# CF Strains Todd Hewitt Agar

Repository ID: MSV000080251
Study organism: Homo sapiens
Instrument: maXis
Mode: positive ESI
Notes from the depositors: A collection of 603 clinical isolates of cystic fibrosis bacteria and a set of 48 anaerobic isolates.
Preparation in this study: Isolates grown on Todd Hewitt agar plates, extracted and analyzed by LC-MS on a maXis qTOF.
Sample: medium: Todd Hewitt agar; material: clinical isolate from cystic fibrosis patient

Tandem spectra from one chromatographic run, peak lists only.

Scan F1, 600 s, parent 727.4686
# m/e,height (%)
87.0431,11
117.0901,7
229.1337,4
314.8407,4
341.2013,4
411.2850,4
429.2729,4
465.2494,4
589.5087,4
685.4345,100
686.4356,30
686.5731,4
687.4437,25
727.4744,15

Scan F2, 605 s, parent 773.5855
# m/e,height (%)
87.0447,25
175.1331,27
216.9383,21
219.1701,27
233.1809,19
242.2770,17
246.8345,22
284.8069,25
286.1798,18
352.8058,30
372.9578,17
439.1557,17
667.8139,17
773.5818,100

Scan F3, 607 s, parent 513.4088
# m/e,height (%)
82.9454,20
184.8841,13
195.0873,16
268.9635,13
283.2704,16
284.8169,19
285.8108,15
312.2993,13
401.2801,14
416.3078,12
423.3913,19
457.2957,12
511.4074,13
513.4109,100

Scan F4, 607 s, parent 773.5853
# m/e,height (%)
175.0339,12
185.1140,12
195.0040,17
206.1406,13
219.1767,13
220.1781,13
247.8857,17
291.2303,12
606.3473,11
631.5645,12
661.2767,12
771.5139,17
772.0142,19
773.5842,100

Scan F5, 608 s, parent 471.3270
# m/e,height (%)
136.0358,16
163.0000,19
164.0830,19
172.1163,20
176.0611,15
302.8929,20
342.2231,16
371.1720,20
386.8961,16
427.2943,33
428.3511,16
469.3888,100
469.4389,37
471.3230,67

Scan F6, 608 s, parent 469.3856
# m/e,height (%)
84.9710,10
140.0697,9
184.8867,9
196.0383,9
278.8070,8
281.0287,9
393.3044,8
427.3894,11
445.4328,11
447.1673,8
462.7666,9
466.3586,10
467.3264,9
469.3877,100

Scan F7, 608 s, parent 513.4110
# m/e,height (%)
175.0310,9
176.0903,9
179.0280,10
204.0625,9
230.1403,9
251.1927,9
256.2668,9
283.2626,10
288.1955,10
385.2404,10
408.8061,9
411.2616,9
465.9924,9
513.4130,100

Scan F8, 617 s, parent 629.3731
# m/e,height (%)
120.0847,13
158.9695,11
162.9061,22
175.0260,10
176.0638,12
330.8129,11
342.7677,10
359.1418,9
368.1373,10
369.3130,19
446.7178,10
447.9785,10
562.4643,9
629.3728,100

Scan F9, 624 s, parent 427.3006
# m/e,height (%)
69.0191,13
135.0033,13
176.0712,14
184.8921,23
252.8802,13
258.9702,15
301.1336,15
359.1482,14
361.1515,16
396.2256,13
425.2123,13
425.2779,15
425.3567,23
427.2998,100

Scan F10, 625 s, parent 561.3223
# m/e,height (%)
90.9750,15
251.0473,19
307.1055,44
308.1099,15
310.3027,22
363.1722,100
364.1777,33
419.2309,38
421.2412,18
475.2972,15
476.2954,19
559.3776,55
559.5151,75
561.3203,92

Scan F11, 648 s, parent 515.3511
# m/e,height (%)
95.0902,11
148.0303,10
199.1281,11
200.8655,14
251.1603,10
274.2803,11
301.1303,11
344.9897,12
388.1317,10
394.4273,9
469.3181,10
471.3271,12
479.3017,10
515.3526,100

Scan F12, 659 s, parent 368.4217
# m/e,height (%)
90.9753,8
135.0120,9
158.0674,7
162.0471,9
164.0514,6
175.0381,9
183.1839,9
184.1629,10
184.1882,9
184.8910,9
254.0312,6
324.3323,7
325.3251,8
368.4201,100

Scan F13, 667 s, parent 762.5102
# m/e,height (%)
87.0418,25
99.0819,60
157.1205,43
186.1243,23
203.1332,28
206.1428,30
226.9516,32
229.1422,44
352.8933,25
487.3247,29
707.4432,26
759.5704,31
760.4795,100
762.5103,81

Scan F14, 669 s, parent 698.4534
# m/e,height (%)
186.1247,22
226.9475,33
287.1790,21
362.9249,20
492.9404,20
559.5236,27
566.5614,25
573.0673,24
589.3101,24
645.3676,100
646.3646,49
694.5579,33
696.4399,27
698.4434,33

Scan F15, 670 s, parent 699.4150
# m/e,height (%)
87.0458,10
187.0750,13
206.1373,9
226.9495,15
268.9500,9
296.9948,10
329.3062,9
340.9916,10
465.0088,14
539.4645,9
589.2997,26
590.2902,11
645.3672,25
699.4161,100

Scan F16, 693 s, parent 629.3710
# m/e,height (%)
90.9784,14
120.9858,11
158.9641,21
175.0362,10
190.9085,10
216.9707,9
217.9263,12
309.8969,10
397.2436,10
563.3309,10
591.3726,11
607.1737,13
627.7322,12
629.3704,100

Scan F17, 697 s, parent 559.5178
# m/e,height (%)
157.0853,13
158.9613,14
162.0551,10
216.9216,19
226.9531,11
252.8843,12
254.9846,11
515.3212,17
542.4948,13
544.4783,11
557.4365,24
557.4688,12
557.5065,13
559.5151,100

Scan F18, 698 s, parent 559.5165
# m/e,height (%)
90.9793,6
158.9657,9
162.0508,8
197.0520,7
198.9597,6
216.9199,10
284.8994,7
330.8517,8
385.0985,7
454.9636,7
515.3218,10
557.4664,9
557.4963,11
559.5176,100

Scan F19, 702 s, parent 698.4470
# m/e,height (%)
96.9249,71
226.9529,87
239.2383,70
262.8777,95
352.8985,71
358.9380,70
362.9139,100
400.7527,70
496.9029,74
519.9639,82
611.3773,75
629.1209,81
651.4341,95
679.4456,89

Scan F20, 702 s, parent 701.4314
# m/e,height (%)
90.9797,6
158.9631,7
200.9477,6
226.9527,21
270.9724,6
293.2047,6
358.9421,7
362.9370,7
371.2486,7
490.8748,6
698.4373,13
698.9471,10
699.4840,8
701.4308,100

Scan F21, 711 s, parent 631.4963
# m/e,height (%)
226.9122,9
226.9543,14
418.2486,18
419.2514,13
474.3119,85
475.3191,25
476.3182,9
530.3753,100
531.3763,35
532.3814,9
586.4359,38
587.4412,19
588.4471,12
629.4053,9

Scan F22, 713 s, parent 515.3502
# m/e,height (%)
157.9979,17
175.0343,22
176.0633,33
184.8979,13
238.9866,15
243.0542,14
282.3287,17
311.1717,17
431.4122,14
444.8730,13
462.9315,16
512.4536,14
513.4074,15
515.3510,100

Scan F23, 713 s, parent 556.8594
# m/e,height (%)
99.0898,25
158.9668,35
162.0542,28
177.1040,26
205.1935,31
215.0654,28
216.9246,45
226.9508,100
252.9655,28
282.9002,25
290.7682,30
313.2089,28
395.9327,30
500.2862,32

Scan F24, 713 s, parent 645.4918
# m/e,height (%)
107.9737,8
216.9177,8
284.8361,6
302.9301,6
361.9603,7
418.9879,6
433.9388,6
606.9526,7
608.4180,100
608.9573,6
609.4212,17
612.8976,6
642.4299,7
645.4932,6

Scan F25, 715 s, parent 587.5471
# m/e,height (%)
122.9926,8
158.9605,13
218.9252,8
306.1148,9
362.1902,10
414.2893,8
418.2539,21
450.9890,10
474.3116,40
475.3097,23
530.3750,16
531.3798,9
585.8884,8
587.5462,100

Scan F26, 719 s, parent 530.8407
# m/e,height (%)
90.9777,49
157.0774,15
158.0206,30
158.9630,23
178.0950,14
216.9443,16
226.9510,100
265.0229,16
305.0655,13
334.9760,14
361.1518,13
487.3628,14
499.0469,12
528.5406,13

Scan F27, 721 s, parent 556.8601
# m/e,height (%)
89.0616,30
200.9536,24
203.1322,26
216.9225,51
218.9203,40
226.9505,100
282.9784,26
350.9652,22
351.9826,23
354.9802,24
415.2667,22
423.3470,29
553.3511,25
554.3804,28

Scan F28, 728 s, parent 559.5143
# m/e,height (%)
90.9763,11
133.0104,14
158.9639,11
174.0117,12
187.1475,12
216.9197,13
220.9593,15
226.1130,11
226.9485,23
285.8223,11
450.2562,10
458.2938,10
523.8112,11
559.5157,100

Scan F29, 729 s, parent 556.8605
# m/e,height (%)
158.9852,28
206.8913,29
216.9219,62
218.9186,36
226.9526,100
233.1832,28
309.0258,30
352.9028,30
354.8961,48
421.8819,29
422.9647,33
489.2758,32
553.3462,28
553.4000,35

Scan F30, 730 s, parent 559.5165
# m/e,height (%)
158.9613,10
158.9940,10
160.0360,13
161.0158,11
162.9995,10
216.0987,10
216.9231,15
226.1130,10
256.8185,10
323.2803,10
351.1610,12
515.3168,10
557.4495,16
559.5168,100

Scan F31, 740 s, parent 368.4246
# m/e,height (%)
154.9844,13
162.0496,11
176.0665,13
182.1534,12
183.1878,18
184.1604,9
185.8883,12
213.0099,11
219.1346,9
234.9723,12
292.2048,12
311.2849,10
348.2253,14
368.4276,100

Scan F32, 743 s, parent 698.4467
# m/e,height (%)
145.0892,25
158.9638,44
177.1171,25
223.0977,25
226.9510,100
246.8810,23
298.0216,37
362.9214,36
378.8969,26
424.8962,23
430.9052,31
493.0570,27
679.4561,30
698.4440,33

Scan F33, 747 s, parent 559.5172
# m/e,height (%)
158.9683,16
162.0522,13
216.9254,27
226.9508,51
264.8649,15
268.8234,14
295.2815,14
314.2029,12
329.0724,13
355.1407,14
356.0651,13
465.2455,13
515.3123,12
559.5178,100

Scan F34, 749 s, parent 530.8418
# m/e,height (%)
90.9765,18
158.9631,56
159.9673,20
163.0028,19
175.0394,18
184.8868,19
195.0571,20
210.0496,20
226.9508,100
227.9712,20
326.9235,19
336.9887,19
452.1205,21
466.3532,23

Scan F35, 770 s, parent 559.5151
# m/e,height (%)
90.9734,16
162.0487,18
200.9522,26
216.9217,44
218.9231,18
226.9487,34
364.8964,19
457.2803,18
490.3128,18
516.9487,15
517.4099,19
557.4377,17
557.5074,23
559.5145,100

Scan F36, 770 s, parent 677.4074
# m/e,height (%)
99.1193,11
176.0654,12
202.9920,12
226.9462,11
226.9831,13
272.0236,13
369.2039,12
407.0327,13
537.4044,12
537.4744,14
539.3854,14
623.3942,13
633.2506,11
677.4050,100

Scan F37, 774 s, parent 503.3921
# m/e,height (%)
142.1262,11
268.8619,12
298.0884,12
399.3221,11
411.3560,10
412.3748,11
419.1122,13
457.3759,18
473.5477,11
501.3079,10
501.4493,20
501.4949,10
501.5617,10
503.3938,100

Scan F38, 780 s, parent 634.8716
# m/e,height (%)
118.0883,11
158.9670,17
162.0515,11
192.9211,11
226.9494,100
227.9547,12
257.0378,11
286.2431,10
310.3056,11
326.0916,13
568.8916,12
631.4044,18
631.4789,14
632.5510,11

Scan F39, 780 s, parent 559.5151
# m/e,height (%)
158.9640,13
216.9207,15
218.9194,21
226.9510,37
258.9537,10
268.9981,11
301.1675,10
330.8329,14
352.8956,11
362.9295,10
423.7288,11
442.4102,12
514.9578,14
559.5152,100

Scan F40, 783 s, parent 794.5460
# m/e,height (%)
130.1602,27
132.1009,17
216.9260,10
226.9490,15
477.9913,8
495.2572,16
551.3262,18
552.3281,13
607.3867,48
608.3894,26
609.3960,12
663.4478,100
664.4537,26
665.4528,12

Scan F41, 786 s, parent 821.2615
# m/e,height (%)
117.0576,5
156.1091,7
158.0670,9
164.0712,6
166.0731,5
216.8800,6
218.8828,5
226.9280,6
571.3582,5
685.3123,100
686.3135,52
686.4290,6
687.3137,11
727.3281,5

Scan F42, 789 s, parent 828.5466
# m/e,height (%)
120.0824,18
124.0858,36
163.1005,15
164.1188,15
165.1147,69
166.0967,100
167.0948,24
167.1230,14
171.1838,13
216.9212,16
352.8947,16
685.4253,20
760.4996,20
762.4922,27

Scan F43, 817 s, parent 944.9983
# m/e,height (%)
152.8828,67
199.0722,45
286.0424,72
358.0045,50
748.8585,52
754.1010,51
779.7492,65
789.2537,92
800.1931,50
823.1014,50
866.6547,62
895.5741,50
912.6454,55
944.9977,100
